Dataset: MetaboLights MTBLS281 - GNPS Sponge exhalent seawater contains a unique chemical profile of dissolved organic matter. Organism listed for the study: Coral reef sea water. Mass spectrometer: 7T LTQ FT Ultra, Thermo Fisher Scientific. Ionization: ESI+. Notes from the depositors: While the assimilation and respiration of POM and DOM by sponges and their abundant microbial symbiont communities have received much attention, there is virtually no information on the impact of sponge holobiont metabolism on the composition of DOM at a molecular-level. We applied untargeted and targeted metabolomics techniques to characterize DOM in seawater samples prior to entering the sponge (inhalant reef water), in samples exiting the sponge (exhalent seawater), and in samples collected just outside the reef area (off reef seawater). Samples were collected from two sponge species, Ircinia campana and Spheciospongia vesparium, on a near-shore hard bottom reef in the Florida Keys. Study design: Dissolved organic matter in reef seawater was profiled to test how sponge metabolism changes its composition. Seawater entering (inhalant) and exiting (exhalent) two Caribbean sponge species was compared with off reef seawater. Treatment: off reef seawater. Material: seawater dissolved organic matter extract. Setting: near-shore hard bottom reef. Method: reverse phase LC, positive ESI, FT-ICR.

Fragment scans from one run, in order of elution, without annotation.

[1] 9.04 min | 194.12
mz,intensity
175.978,999
148.052,337
166.011,84

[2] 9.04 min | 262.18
mz,intensity
244.208,999
216.139,408
193.073,141
245.151,118
174.053,112
218.173,70
220.103,59
146.031,57
247.256,56
226.115,49
234.144,47
168.063,40
188.154,38
217.071,37
206.070,35
202.202,34
230.117,32
192.147,31

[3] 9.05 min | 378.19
mz,intensity
360.210,999
361.211,213
334.232,104
359.173,101
332.204,85
316.205,52
333.201,48
232.998,29
342.211,27
290.165,27
317.233,26
318.133,23
314.089,21
331.222,21

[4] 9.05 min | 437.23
mz,intensity
419.192,999
418.257,312
420.121,309
393.164,201
401.127,163
391.056,158
392.155,148
375.106,85
394.111,69
427.740,68
376.127,66
402.104,57
377.049,52
390.262,50
405.134,48
310.130,42
407.210,41
374.139,39

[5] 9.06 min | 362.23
mz,intensity
344.085,999
345.173,288
318.222,218
316.202,147
326.193,133
298.192,118
286.138,75
327.140,68
300.247,64
334.107,62
302.231,61
316.959,51
205.067,44
262.164,44
218.194,39
332.206,38
330.214,37
319.092,35

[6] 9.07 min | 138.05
mz,intensity
95.952,999
119.881,555
110.038,436
96.865,284
121.024,159
111.058,133
95.020,117
82.042,53
108.956,34
122.964,24

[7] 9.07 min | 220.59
mz,intensity
202.090,999
203.143,827
177.090,240
178.114,208
175.020,157
174.057,156
176.098,139
192.162,117
179.126,116
161.150,102
164.025,100
160.108,78
193.147,71
204.092,69
204.935,53
161.993,52
188.915,50
135.035,49

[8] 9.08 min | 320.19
mz,intensity
302.190,999
274.139,187
260.136,122
276.192,112
303.051,97
284.089,79
246.100,76
292.204,74
258.118,52
256.155,44
288.175,41
242.200,32
228.168,31
236.134,25
262.220,22

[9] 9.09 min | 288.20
mz,intensity
270.060,999
199.126,397
242.180,292
150.018,275
244.156,272
228.220,216
271.099,209
214.253,172
260.080,114
252.099,105
246.137,79
216.203,76
243.046,61
188.054,56
261.054,48
218.026,45
160.974,44
202.251,43

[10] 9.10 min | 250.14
mz,intensity
232.125,999
204.084,225
218.050,110
208.034,92
233.050,90
165.086,69
206.094,69
222.096,68
190.031,56
231.157,55
205.079,41
191.064,37
240.925,34
180.096,33
215.118,29
194.218,26
189.089,26
235.182,25

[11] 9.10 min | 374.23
mz,intensity
356.177,999
357.145,405
330.225,305
355.206,251
338.221,138
328.312,126
329.194,112
312.274,101
243.006,86
346.326,82
316.198,78
331.235,74
314.213,74
313.136,62
339.052,60
342.100,53
204.999,52
285.200,49

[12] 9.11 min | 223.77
mz,intensity
168.067,999
206.133,390
205.049,328
178.126,85
182.157,60
177.039,57
163.015,56
195.135,51
164.108,46
180.167,42
196.020,39
207.078,38
181.126,38
179.093,36
165.115,29
167.056,27
194.149,24

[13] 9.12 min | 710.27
mz,intensity
692.195,999
691.387,227
693.119,140
666.235,132
674.414,81
480.298,79
700.953,76
673.895,69
678.679,57
688.844,54
665.369,54
648.499,52
675.028,49
656.367,49
577.289,46
687.884,46
679.208,41
679.915,38

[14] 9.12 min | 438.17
mz,intensity
420.123,999
421.104,301
392.099,287
419.181,262
317.087,152
394.141,150
194.018,140
402.101,133
376.208,119
289.118,92
374.063,79
393.261,76
403.049,72
378.132,65
299.074,61
375.154,54
401.129,50
406.175,47

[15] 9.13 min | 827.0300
mz,intensity
808.317,999
809.187,747
783.077,372
795.518,350
817.768,272
782.307,222
790.062,174
747.003,161
790.913,152
710.601,146
569.406,133
810.552,125
764.007,117
522.793,112
513.211,101
765.483,99
577.345,96
807.776,93

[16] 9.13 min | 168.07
mz,intensity
125.949,999
149.962,489
139.907,178
138.005,160
150.985,158
123.937,158
94.974,101
124.853,97
98.054,81
108.946,80
108.054,51
123.054,48
126.982,44
69.019,25
133.139,25
121.973,24
83.984,21
112.105,20

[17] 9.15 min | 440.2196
mz,intensity
422.183,999
410.208,657
334.287,585
276.178,401
423.168,344
220.100,294
421.194,234
262.144,196
411.217,192
396.242,187
404.101,178
263.079,160
248.069,151
335.203,139
378.213,128
394.199,119
395.262,108
277.184,72

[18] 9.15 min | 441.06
mz,intensity
422.285,999
423.226,773
410.246,713
334.155,653
276.189,485
220.150,378
262.185,224
411.190,223
412.242,204
424.212,180
405.149,171
396.382,156
263.078,146
335.170,128
248.110,121
378.215,116
395.125,101
394.172,101

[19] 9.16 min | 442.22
mz,intensity
424.197,999
412.222,349
425.097,340
423.184,224
398.268,204
334.224,182
276.092,169
220.203,144
411.181,142
335.207,115
406.131,115
407.247,114
380.184,101
397.046,96
396.079,75
262.151,75
248.075,73
263.123,71

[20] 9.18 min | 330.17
mz,intensity
312.079,999
270.113,172
294.154,72
313.071,59
284.136,57
268.131,20

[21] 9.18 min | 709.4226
mz,intensity
480.258,999
691.300,460
381.074,182
452.339,120
665.128,77
690.661,76
692.337,58
673.029,38
268.174,38
646.911,32
700.379,29
699.643,24
634.125,23
674.213,23
542.109,22
619.143,22
629.131,22
669.023,21

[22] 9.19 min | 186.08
mz,intensity
167.947,999
143.913,337
125.955,201
140.007,88
157.990,62
141.971,53
126.998,53
154.066,46
169.160,36
167.095,34
138.063,32
97.934,29
107.952,29
59.942,28
111.072,20

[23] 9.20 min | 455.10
mz,intensity
423.063,999
436.132,567
437.128,545
438.251,159
410.148,136
392.214,117
411.178,93
419.152,92
418.182,79
409.107,78
356.210,51
446.200,50
394.179,49
366.992,49
408.144,41
393.125,41
412.103,36
419.954,30

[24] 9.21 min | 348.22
mz,intensity
330.099,999
316.187,429
331.147,320
302.190,211
304.094,173
298.211,164
270.182,161
288.177,148
312.196,139
286.230,111
303.154,107
320.055,104
339.775,78
123.984,75
329.196,62
274.284,58
234.084,55
260.131,51

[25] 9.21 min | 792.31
mz,intensity
774.121,999
774.914,136
748.297,118
730.244,92
755.833,67
783.310,65
534.727,63
727.705,62
764.312,61
784.032,59
703.475,58
709.945,58
711.202,55
756.446,55
738.677,54
773.349,47
712.438,45
746.019,41

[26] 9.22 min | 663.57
mz,intensity
645.224,999
646.243,533
619.229,230
644.715,166
628.278,161
653.939,153
627.114,150
620.291,140
602.217,113
601.267,111
647.214,73
583.096,69
564.317,65
648.770,58
573.260,58
631.218,58
565.308,55
584.126,51

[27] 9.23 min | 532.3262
mz,intensity
370.342,999
430.335,356
514.220,345
400.284,226
371.334,207
515.163,143
431.290,90
488.230,72
496.216,61
472.279,54
497.175,45
414.337,45
523.090,38
470.169,33
396.350,27
523.753,22
489.102,22

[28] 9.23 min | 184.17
mz,intensity
166.052,999
136.999,818
155.056,457
80.904,255
141.924,244
124.013,164
94.964,158
82.896,109
137.958,103
167.152,94
156.087,93
151.949,57
122.843,54
97.061,53
111.107,35
72.904,34
86.029,33
124.987,31

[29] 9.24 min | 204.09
mz,intensity
186.009,999
125.946,572
167.941,259
176.081,130
143.981,86
187.039,86
162.017,78
138.074,76
148.032,46
160.021,45
175.074,32
134.134,30
177.118,26
160.971,22
159.168,21
118.976,20

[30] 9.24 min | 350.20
mz,intensity
220.159,999
332.101,742
306.111,332
221.147,159
333.034,136
178.116,130
331.217,89
304.124,88
288.153,84
274.100,74
305.077,68
307.162,64
314.045,61
290.138,54
176.074,49
318.014,47
322.172,47
317.249,43

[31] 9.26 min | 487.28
mz,intensity
469.149,999
470.133,393
451.100,212
443.190,184
441.205,177
397.264,145
468.235,121
452.230,102
444.185,73
478.417,69
379.313,66
459.353,65
425.240,61
424.293,56
398.362,47
477.674,47
426.306,45
152.079,43

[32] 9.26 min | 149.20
mz,intensity
107.101,999
130.891,920
121.063,684
107.985,352
121.918,262
134.897,221
106.012,212
117.027,146
118.878,113
132.051,76
93.000,63
102.917,54

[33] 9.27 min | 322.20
mz,intensity
304.077,999
276.167,217
262.206,185
278.108,134
305.080,99
312.942,70
286.106,70
260.180,67
252.006,58
236.126,49
248.210,49
254.125,47
166.164,41
290.033,38
244.059,37
258.165,35
264.182,34
277.158,31

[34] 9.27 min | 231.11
mz,intensity
213.102,999
187.094,417
216.020,410
203.027,75
185.130,74
214.013,64
201.136,47
198.039,46
170.988,42
172.088,40
189.152,25
186.074,21

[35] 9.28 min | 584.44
mz,intensity
566.353,999
567.214,412
471.350,404
541.227,122
540.088,113
548.140,104
453.324,85
549.258,85
358.250,76
575.088,74
522.256,68
435.290,65
523.205,58
556.938,56
454.351,49
538.031,49
504.235,46
552.084,43

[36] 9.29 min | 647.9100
mz,intensity
630.164,999
629.190,922
603.171,244
604.190,238
612.299,225
611.053,158
586.250,145
638.799,107
611.575,106
575.345,100
601.105,94
617.183,91
628.616,89
558.204,85
567.379,77
631.083,73
594.306,70
520.191,66

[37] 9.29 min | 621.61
mz,intensity
603.252,999
604.244,434
577.130,238
585.111,173
578.150,117
586.183,117
559.214,110
560.149,72
575.195,71
576.107,68
589.219,57
605.117,50
550.513,46
557.861,43
567.187,41
612.020,40
372.041,34
541.041,31

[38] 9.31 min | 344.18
mz,intensity
148.074,999
326.146,425
243.025,175
300.143,94
327.047,80
308.176,58
298.152,43
325.135,43
285.084,36
173.071,31
282.089,24
284.106,23
299.249,22
280.148,22
214.943,21

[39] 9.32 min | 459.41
mz,intensity
441.141,999
442.149,821
415.191,226
423.288,171
416.316,126
424.227,112
413.095,103
431.156,102
398.343,99
414.157,93
400.103,75
443.151,66
397.214,63
449.730,59
399.313,57
362.311,56
405.335,52
427.091,51

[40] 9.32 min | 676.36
mz,intensity
658.174,999
659.201,305
657.244,184
640.170,154
632.000,140
614.445,132
615.208,106
631.164,97
632.549,88
667.229,86
621.290,72
626.666,70
623.379,66
622.292,62
639.621,56
582.692,44
610.292,43
611.349,41

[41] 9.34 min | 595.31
mz,intensity
578.247,999
577.142,842
559.117,169
551.207,125
576.442,109
585.934,75
550.230,66
586.782,51
549.218,49
506.286,46
560.232,43
552.321,43
515.073,39
573.806,35
278.088,34
474.263,34
245.002,33
532.213,31

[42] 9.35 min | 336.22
mz,intensity
318.188,999
300.151,171
319.001,157
290.154,148
292.169,113
276.182,101
274.255,43
291.122,43
236.113,41
308.195,37
326.875,37
304.140,29
226.059,28
233.130,27
222.099,26
248.180,25
301.153,25
294.267,24

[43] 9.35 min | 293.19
mz,intensity
275.088,999
276.226,134
247.015,130
249.072,109
257.074,99
283.704,89
248.106,80
233.084,68
265.167,64
227.122,49
261.023,46
284.258,40
274.139,37
205.983,35
234.157,34
263.052,34
228.058,32
250.247,31

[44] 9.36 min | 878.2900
mz,intensity
860.213,999
859.424,800
815.901,269
834.434,215
861.003,178
847.518,173
816.494,154
833.331,144
843.212,140
842.223,139
868.521,127
528.619,120
825.463,120
838.006,108
758.030,107
561.679,103
856.306,102
715.966,86

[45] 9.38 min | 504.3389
mz,intensity
459.187,999
486.173,320
487.131,157
460.195,70
468.229,45
469.104,37
442.311,35
472.126,33
176.970,32
264.961,32
494.744,27
415.201,26
371.157,23

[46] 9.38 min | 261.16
mz,intensity
242.987,999
218.941,409
188.076,249
244.051,217
215.109,176
201.010,174
175.060,152
232.977,130
217.071,103
202.186,77
242.083,65
205.112,60
215.982,51
189.090,49
203.078,45
229.035,39
245.152,39
246.108,37

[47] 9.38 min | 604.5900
mz,intensity
586.216,999
587.220,717
569.152,169
561.304,164
568.245,164
560.280,155
595.599,98
572.188,97
554.877,89
588.081,83
573.211,77
558.157,73
559.246,71
543.263,71
506.104,68
542.283,67
585.656,48
524.350,47

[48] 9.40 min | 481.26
mz,intensity
463.114,999
462.117,418
464.072,416
436.214,176
445.149,163
435.202,156
437.216,153
444.246,98
472.395,92
418.178,77
419.234,74
420.240,67
401.291,56
446.156,50
408.159,46
453.158,45
438.234,43
379.098,37

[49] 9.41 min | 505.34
mz,intensity
460.187,999
487.190,438
459.191,248
488.187,157
461.178,97
469.268,62
443.085,46
496.078,46
473.083,37
372.111,36
462.194,32
338.030,32
442.189,31
177.021,30
496.894,28
486.661,27
415.143,25
416.099,25

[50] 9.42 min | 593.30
mz,intensity
575.157,999
576.279,323
398.189,310
216.993,218
218.127,205
531.227,153
549.284,151
276.125,140
472.265,134
548.196,102
277.137,96
521.197,95
557.197,79
575.701,78
547.302,67
532.264,63
574.218,61
533.315,49

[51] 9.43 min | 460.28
mz,intensity
442.173,999
443.172,466
177.032,409
441.201,344
415.184,322
416.198,306
132.999,263
371.124,236
221.036,235
265.069,228
353.057,209
309.091,197
424.224,134
372.106,113
425.001,113
414.284,110
398.207,86
397.188,85

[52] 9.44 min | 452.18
mz,intensity
434.098,999
433.217,544
435.099,295
408.108,293
416.157,236
390.173,229
406.226,122
407.246,100
391.134,93
389.226,86
392.136,72
409.198,70
415.163,66
388.222,63
377.193,56
398.111,52
442.991,49
420.133,46

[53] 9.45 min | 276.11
mz,intensity
258.146,999
232.058,269
230.132,213
259.105,140
257.150,130
248.254,101
234.161,92
206.133,86
216.072,85
202.052,78
231.123,62
217.200,61
218.214,57
220.110,54
229.204,53
240.081,48
215.106,39
214.112,38

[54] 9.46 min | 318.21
mz,intensity
214.094,999
300.115,704
172.038,145
301.121,142
258.209,93
272.105,80
274.164,75
259.078,67
256.179,62
232.179,50
286.101,47
290.272,40
244.239,39
282.177,35
158.075,31
275.049,27

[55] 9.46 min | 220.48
mz,intensity
202.067,999
203.116,597
192.064,187
192.990,173
175.212,114
177.195,105
176.008,98
178.141,59
160.016,48
174.057,48
204.246,47
188.040,45
190.983,44
164.161,44
212.083,41
179.009,40
150.121,39
188.917,35

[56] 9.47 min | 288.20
mz,intensity
270.108,999
242.185,412
200.103,224
228.146,116
244.132,109
271.101,84
198.126,70
172.145,67
243.115,61
214.203,59
134.052,57
260.219,55
175.165,47
256.127,46
245.129,45
246.077,35
279.112,33
258.262,29

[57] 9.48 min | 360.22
mz,intensity
342.136,999
343.098,376
316.193,228
314.139,179
315.206,160
341.243,156
324.186,145
298.131,87
328.164,81
286.146,79
324.974,74
300.194,74
332.129,53
302.252,47
299.128,47
178.138,45
270.133,42
317.204,41

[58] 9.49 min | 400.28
mz,intensity
382.191,999
383.126,314
260.113,303
229.060,232
400.281,195
172.086,172
356.204,141
364.260,133
355.212,122
354.244,70
364.998,69
340.160,67
242.240,66
201.073,65
338.212,54
372.081,53
297.145,49
368.216,37

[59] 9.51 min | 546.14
mz,intensity
528.195,999
527.280,182
510.044,118
529.100,103
502.213,69
500.104,69
511.008,42
501.292,35
485.152,32
484.278,28
536.508,26
514.251,26
466.270,23
518.342,23
482.157,23
499.423,20

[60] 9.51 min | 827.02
mz,intensity
809.299,999
808.198,925
791.264,292
783.293,256
790.405,193
817.551,181
746.229,172
764.321,124
810.174,107
782.196,97
795.898,95
805.440,93
815.555,88
777.363,81
773.341,81
781.275,73
752.372,70
795.251,69
